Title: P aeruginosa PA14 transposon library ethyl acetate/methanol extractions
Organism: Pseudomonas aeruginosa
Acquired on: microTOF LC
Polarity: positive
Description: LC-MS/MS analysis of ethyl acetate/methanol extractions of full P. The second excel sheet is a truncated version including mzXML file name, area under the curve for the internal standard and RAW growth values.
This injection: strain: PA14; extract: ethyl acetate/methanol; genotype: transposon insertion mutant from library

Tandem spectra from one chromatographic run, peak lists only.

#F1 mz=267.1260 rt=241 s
strong (>30%): 159.069 168.081 172.077 184.077 185.084 198.096
medium (5-30%): 135.081 144.048 158.060 173.889 186.101 199.105 199.831 202.099 210.088 211.105 224.118 239.114 255.074

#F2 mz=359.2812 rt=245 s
strong (>30%): 260.165
medium (5-30%): 176.064 253.062 258.177 261.167 280.786 357.261

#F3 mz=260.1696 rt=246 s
strong (>30%): 175.064 260.167
medium (5-30%): 146.061 147.069 176.067 188.071 258.185
weak (<5%): 130.066 148.071 159.069 172.075 174.055 189.076

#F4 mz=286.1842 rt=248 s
strong (>30%): 159.069 175.062 184.074 198.090 284.199 286.182
medium (5-30%): 146.060 158.059 162.061 168.088 172.075 173.088 174.058 183.071 185.080 188.069 191.010 202.108 211.115 212.113 221.113 240.136

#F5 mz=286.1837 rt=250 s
strong (>30%): 159.069 284.196 286.183
medium (5-30%): 145.053 146.058 156.074 158.061 160.069 162.053 170.102 171.068 172.076 175.064 183.065 184.075 185.076 186.064 188.071 197.083 198.093 199.098 200.077

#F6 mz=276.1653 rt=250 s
strong (>30%): 175.064 273.202 274.186
medium (5-30%): 84.082 133.051 147.069 159.068 160.073 161.072 162.048 174.086 176.074 187.075 188.073 189.073 202.085
weak (<5%): 93.065 144.094 146.057 173.087 182.095 203.989

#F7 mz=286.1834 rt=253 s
strong (>30%): 159.068 172.073 175.064 184.076 198.092 284.203 286.182
medium (5-30%): 120.055 130.068 142.058 146.062 158.061 160.073 162.050 176.068 177.072 185.086 186.067 188.068 189.073 240.139 244.171

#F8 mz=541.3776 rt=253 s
strong (>30%): 270.185 272.200
medium (5-30%): 271.188 273.212 354.315
weak (<5%): 149.009 172.078 185.088 187.057 274.181 277.166 284.171 291.068 321.927 324.965 360.836 361.163 383.185 401.211 490.075 493.128 499.590

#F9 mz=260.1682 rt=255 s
strong (>30%): 175.063 186.058 258.152 260.166
medium (5-30%): 146.061 147.070 159.068 174.055 176.069 187.054 188.071 189.079 202.085
weak (<5%): 118.072 148.070 154.063 193.059 200.084 201.072 203.088 214.117 245.115

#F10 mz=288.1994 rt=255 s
strong (>30%): 288.196
medium (5-30%): 146.059 158.061 159.068 160.072 162.056 167.073 172.077 175.061 184.077 185.083 186.068 198.089 212.108 286.180
weak (<5%): 104.053 134.060 147.065 163.060 176.073 183.071 188.067

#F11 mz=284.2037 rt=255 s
strong (>30%): 159.071 172.076 184.077 186.058 198.091 284.202
medium (5-30%): 117.063 131.051 144.041 156.079 160.072 162.066 173.081 182.104 183.063 185.082 187.071 188.070 200.076 212.119 226.126 240.130

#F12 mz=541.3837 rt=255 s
strong (>30%): 270.187 272.200
medium (5-30%): 271.189 273.200
weak (<5%): 184.079 274.203

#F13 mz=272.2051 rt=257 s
strong (>30%): 159.069 184.077 270.187 272.202
medium (5-30%): 160.073 172.077 185.083 186.090
weak (<5%): 130.066 158.060 168.081 173.081 198.092

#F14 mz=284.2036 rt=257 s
strong (>30%): 159.071 184.076 198.090 284.200
medium (5-30%): 95.050 120.048 123.126 144.048 147.067 158.057 160.073 168.087 172.075 174.053 175.069 183.068 185.077 186.060 199.102 202.085 212.102 240.140

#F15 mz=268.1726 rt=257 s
strong (>30%): 184.077 185.083
medium (5-30%): 159.069 168.080 172.076 186.091 198.091
weak (<5%): 158.060 160.074 173.082 183.069 268.173

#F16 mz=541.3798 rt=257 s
strong (>30%): 270.187 272.201
medium (5-30%): 271.190 273.205
weak (<5%): 274.206 284.204

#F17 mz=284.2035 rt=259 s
strong (>30%): 159.067 172.074 175.061 184.074 186.058 198.093 284.201
medium (5-30%): 129.067 145.052 146.052 160.075 162.051 183.065 185.083 188.069 199.092 212.103 214.088 215.097 222.075 230.189 268.171

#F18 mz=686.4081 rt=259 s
strong (>30%): 270.187 272.202
medium (5-30%): 271.189 273.205
weak (<5%): 159.063 172.078 184.061 274.199 285.204 319.381 364.210 400.930 413.135 426.667 437.185 524.455

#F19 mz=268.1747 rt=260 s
strong (>30%): 159.069 184.077 185.083
medium (5-30%): 168.081 172.076 186.091 198.091
weak (<5%): 145.056 158.062 160.075 170.063 173.082 183.067 199.099 200.107

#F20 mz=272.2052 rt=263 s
strong (>30%): 159.070 184.077 270.186 272.203
medium (5-30%): 172.077 173.082 185.083 186.089
weak (<5%): 146.059 158.061 160.073 168.082 175.065 198.093

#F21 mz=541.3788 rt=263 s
strong (>30%): 270.185 272.203
medium (5-30%): 271.188 273.200
weak (<5%): 270.305 368.958 495.197

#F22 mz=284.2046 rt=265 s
strong (>30%): 159.068 284.202
medium (5-30%): 158.058 160.077 172.078 173.080 175.062 184.075 198.092 199.092 212.106 213.111
weak (<5%): 128.018 146.064 170.060 185.074 186.062 188.077 197.084 200.112 201.114 228.137

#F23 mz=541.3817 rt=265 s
strong (>30%): 270.186 272.201
medium (5-30%): 271.190 273.204
weak (<5%): 185.084

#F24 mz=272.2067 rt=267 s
strong (>30%): 159.070 172.077 272.204
medium (5-30%): 160.072 173.081 184.076 185.082 270.187
weak (<5%): 158.060 168.080 186.091

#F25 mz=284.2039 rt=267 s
strong (>30%): 159.069 160.075 172.076 175.062 184.077 186.056 188.072 198.093 200.075 202.089
medium (5-30%): 130.075 145.052 146.057 158.060 168.087 173.084 174.065 183.072 189.005 199.119 212.078 236.135

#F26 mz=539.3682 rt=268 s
strong (>30%): 270.185 272.200
medium (5-30%): 271.186 273.201
weak (<5%): 111.039 184.078 185.078 239.882 270.966 420.970 438.758 489.002

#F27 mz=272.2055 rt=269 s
strong (>30%): 159.069 272.202
medium (5-30%): 172.077 184.076 185.083 270.186
weak (<5%): 158.062 160.073 168.079 173.080 186.089 198.092

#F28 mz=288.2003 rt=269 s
strong (>30%): 288.196
medium (5-30%): 159.068 162.054 172.074 175.063 186.085 188.070 286.186
weak (<5%): 119.071 130.069 144.049 146.060 147.067 158.063 160.070 173.076 174.057 176.067 200.107 201.078 214.125 270.190

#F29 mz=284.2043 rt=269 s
strong (>30%): 146.058 159.068 172.078 175.060 184.074 185.081 186.055
medium (5-30%): 132.074 148.046 160.073 161.055 170.051 173.084 174.057 176.066 188.070 198.096 199.092 200.072 212.111 213.110 240.140

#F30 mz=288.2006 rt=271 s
strong (>30%): 288.198
medium (5-30%): 159.069 162.056 172.076 175.065 186.084 188.071 286.189
weak (<5%): 130.067 144.052 146.059 147.069 158.062 160.073 173.083 174.060 176.068 187.092 189.075 200.076 202.083 270.186

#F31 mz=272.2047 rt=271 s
strong (>30%): 159.068 272.203
medium (5-30%): 160.072 172.077 184.076 185.082 270.187
weak (<5%): 130.067 143.071 158.062 168.082 170.060 173.082 175.060 186.083 187.095 189.076 198.095 199.097 200.071

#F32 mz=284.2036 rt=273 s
strong (>30%): 146.062 159.070 172.075 175.064 184.076 186.056 284.204
medium (5-30%): 84.088 130.068 132.042 145.052 153.052 169.089 174.055 176.069 185.085 187.057 188.069 189.076 198.091 202.085 226.117

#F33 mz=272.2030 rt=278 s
strong (>30%): 159.068 270.186 272.203
medium (5-30%): 158.061 160.074 161.080 168.080 172.073 173.086 175.064 184.076 185.080 186.089
weak (<5%): 130.068 131.066 167.065 170.069 198.096 199.147 200.075 201.068 214.117

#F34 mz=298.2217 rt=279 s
strong (>30%): 159.069 172.077 298.219
medium (5-30%): 160.074 173.082 184.076 296.202
weak (<5%): 145.055 146.057 158.061 174.087 183.067 185.081 186.091 196.074 198.091 199.099 200.108 210.091 211.098 212.108 224.108

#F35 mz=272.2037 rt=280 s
strong (>30%): 159.068 272.203
medium (5-30%): 145.056 160.078 168.079 172.078 175.064 184.075 185.081 186.093 188.070 270.188
weak (<5%): 169.081 173.074 187.098 190.086 199.093 226.126 259.142 260.169

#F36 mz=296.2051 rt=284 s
strong (>30%): 159.069 172.076 210.093 296.202
medium (5-30%): 160.071 173.080 183.070 184.075 185.080 186.093 196.078 197.083 198.089 211.096 212.107 224.108 225.114
weak (<5%): 130.065 145.053 170.061 177.040 199.097

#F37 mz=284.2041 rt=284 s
strong (>30%): 159.069 175.064 184.075 186.057 284.203
medium (5-30%): 130.061 146.061 147.069 160.072 172.077 173.091 174.054 176.073 185.084 188.072 189.079 198.089 200.074 201.082 215.092
weak (<5%): 168.089 214.085

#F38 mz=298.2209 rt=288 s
strong (>30%): 184.079 298.218
medium (5-30%): 159.069 160.073 168.082 172.076 173.083 185.085 186.091 198.091 296.201
weak (<5%): 158.057 169.089 175.059 196.080 197.079 200.110 210.090 212.106 214.130 217.065 224.118

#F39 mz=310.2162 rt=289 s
strong (>30%): 159.067 172.076 184.076 310.215
medium (5-30%): 145.052 158.068 173.083 179.020 182.095 186.085 187.100 195.074 196.082 198.096 199.096 210.097 214.088 224.112 225.073 226.093 227.086 270.196

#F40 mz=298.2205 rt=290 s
strong (>30%): 298.218
medium (5-30%): 159.069 160.073 172.078 173.081 184.074 185.082 198.093 296.201
weak (<5%): 109.900 148.039 158.060 161.072 168.085 170.060 174.082 183.068 186.087 197.083 199.100 210.089 214.107

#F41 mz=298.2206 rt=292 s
strong (>30%): 159.070 185.083 298.220
medium (5-30%): 168.085 172.077 184.076 186.090 198.093 296.200
weak (<5%): 105.037 158.063 160.076 170.061 173.090 183.069 199.102 200.106 210.091 211.096 212.106 214.129 226.117

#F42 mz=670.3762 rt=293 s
strong (>30%): 315.106 381.260 527.313
medium (5-30%): 95.013 111.046 129.056 147.071 153.127 169.050 171.136 203.025 211.129 249.023 316.118 317.123 333.113 382.266 391.164 409.178 503.245 504.261 615.259

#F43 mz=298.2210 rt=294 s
strong (>30%): 159.068 184.077 298.219
medium (5-30%): 160.073 172.076 185.085 186.091
weak (<5%): 145.051 168.083 169.089 170.080 173.082 198.092 199.101 200.101 228.145 296.204

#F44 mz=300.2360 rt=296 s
strong (>30%): 298.217 300.233
medium (5-30%): 159.068 168.082 172.076 184.076 185.084 186.089
weak (<5%): 160.074 173.084 198.090

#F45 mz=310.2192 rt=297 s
strong (>30%): 159.068 172.076 184.075 310.219
medium (5-30%): 160.072 162.060 173.082 176.072 183.068 185.080 186.089 196.087 198.094 199.092 200.107 202.080 210.094 212.098 224.115 225.114 227.085 242.149

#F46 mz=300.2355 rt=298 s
strong (>30%): 298.218 300.233
medium (5-30%): 159.068 172.076 184.076 185.083 186.090
weak (<5%): 160.074 168.081 173.076 198.089 199.094 214.124

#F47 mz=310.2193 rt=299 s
strong (>30%): 159.068 172.075 184.077 198.092 310.217
medium (5-30%): 131.080 154.055 157.084 158.055 160.082 167.076 173.082 177.055 185.082 186.100 188.069 196.075 199.101 200.101 210.095 211.100 308.147

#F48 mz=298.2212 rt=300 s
strong (>30%): 184.077 298.219
medium (5-30%): 159.069 168.081 172.077 185.084 186.090
weak (<5%): 158.062 160.072 173.083 187.096 198.093 199.098 212.106

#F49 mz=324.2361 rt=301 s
strong (>30%): 172.076 184.076 198.092
medium (5-30%): 123.041 135.029 159.063 160.076 168.079 173.084 177.038 183.077 185.092 186.092 190.033 199.097 200.106 209.074 211.096 224.102 227.124

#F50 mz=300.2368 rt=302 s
strong (>30%): 300.235
medium (5-30%): 159.069 172.077 184.076 185.083 298.219
weak (<5%): 160.074 168.084 173.082 186.091 187.097 198.093 200.105 214.126

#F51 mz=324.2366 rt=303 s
strong (>30%): 172.075 324.233
medium (5-30%): 159.070 160.076 173.082 183.068 184.077 185.087 186.089 190.033 198.095 199.098 210.097 287.048
weak (<5%): 146.060 161.080 187.092 189.814 200.105 212.102 214.117 234.270

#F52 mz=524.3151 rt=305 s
strong (>30%): 211.132 357.188 381.263
medium (5-30%): 112.996 153.128 154.134 161.104 169.048 171.138 174.941 201.122 203.015 225.064 229.142 263.125 291.156 308.931 313.339 329.156 331.212 355.204 415.276

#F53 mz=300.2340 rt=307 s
strong (>30%): 159.069 298.219 300.231
medium (5-30%): 160.078 169.083 172.076 173.079 184.073 185.085 255.297
weak (<5%): 116.980 158.052 161.047 168.061 170.068 186.085 188.063 197.092 211.151 217.986 257.114 277.070

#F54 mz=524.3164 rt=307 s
strong (>30%): 211.130 357.195 381.258
medium (5-30%): 116.987 129.059 153.130 155.133 171.142 187.057 262.136 271.990 283.151 317.129 358.224 360.086 382.262 382.724 409.162 411.258 485.780

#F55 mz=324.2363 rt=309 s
strong (>30%): 172.077 198.095 324.234
medium (5-30%): 156.079 159.069 181.115 183.071 184.073 185.082 186.088 199.098 210.085 212.104
weak (<5%): 137.081 160.070 161.075 168.087 173.075 190.030 196.073 245.104 254.152

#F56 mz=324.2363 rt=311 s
strong (>30%): 198.091 324.234
medium (5-30%): 159.068 160.076 172.076 173.081 183.069 184.076 185.085 186.088 199.100 212.106 225.116
weak (<5%): 154.071 158.066 182.105 200.109 210.085 211.096 214.126 224.108 238.123

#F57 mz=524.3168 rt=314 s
strong (>30%): 211.133 357.191 381.263
medium (5-30%): 85.030 153.128 169.045 171.141 183.000 187.059 209.084 245.111 263.112 269.108 287.114 317.138 358.187 391.161 409.176 519.374
weak (<5%): 81.070 129.060 221.037

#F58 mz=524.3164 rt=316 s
strong (>30%): 211.131 357.189 381.261
medium (5-30%): 110.101 111.046 134.992 135.111 153.131 169.052 171.141 181.159 189.147 227.110 234.163 245.039 246.094 256.165 263.116 281.133 415.244 416.230 423.264

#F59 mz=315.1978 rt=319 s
strong (>30%): 158.061 175.065 186.059 187.058 188.077 189.086
medium (5-30%): 86.970 117.071 147.067 159.072 171.110 172.078 174.057 176.073 184.079 199.102 201.077 213.083 227.096 297.335 312.235 313.243

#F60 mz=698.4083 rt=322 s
strong (>30%): 211.133 315.107 409.294 555.350
medium (5-30%): 71.049 85.031 150.062 153.139 163.150 169.051 171.076 181.159 189.151 301.138 331.073 333.126 363.178 373.146 391.075 409.157 410.309 570.154

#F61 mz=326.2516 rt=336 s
strong (>30%): 184.075 326.248
medium (5-30%): 118.031 158.060 159.068 172.071 179.037 181.055 185.089 186.077 187.092 228.153 237.127 257.103
weak (<5%): 145.060 146.029 161.007 182.103 226.126 256.195

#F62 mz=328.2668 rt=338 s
strong (>30%): 328.263
medium (5-30%): 159.068 172.071 184.075 185.080 326.245
weak (<5%): 146.036 160.074 173.082 175.059 186.093 188.060 189.085 190.041 200.110 207.086 212.097 221.112 264.121 286.216 313.213 326.373

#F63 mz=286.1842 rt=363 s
strong (>30%): 186.058 286.182
medium (5-30%): 153.122 159.067 174.053 175.066 176.069 184.070 187.004 187.065 188.069 199.065 202.081
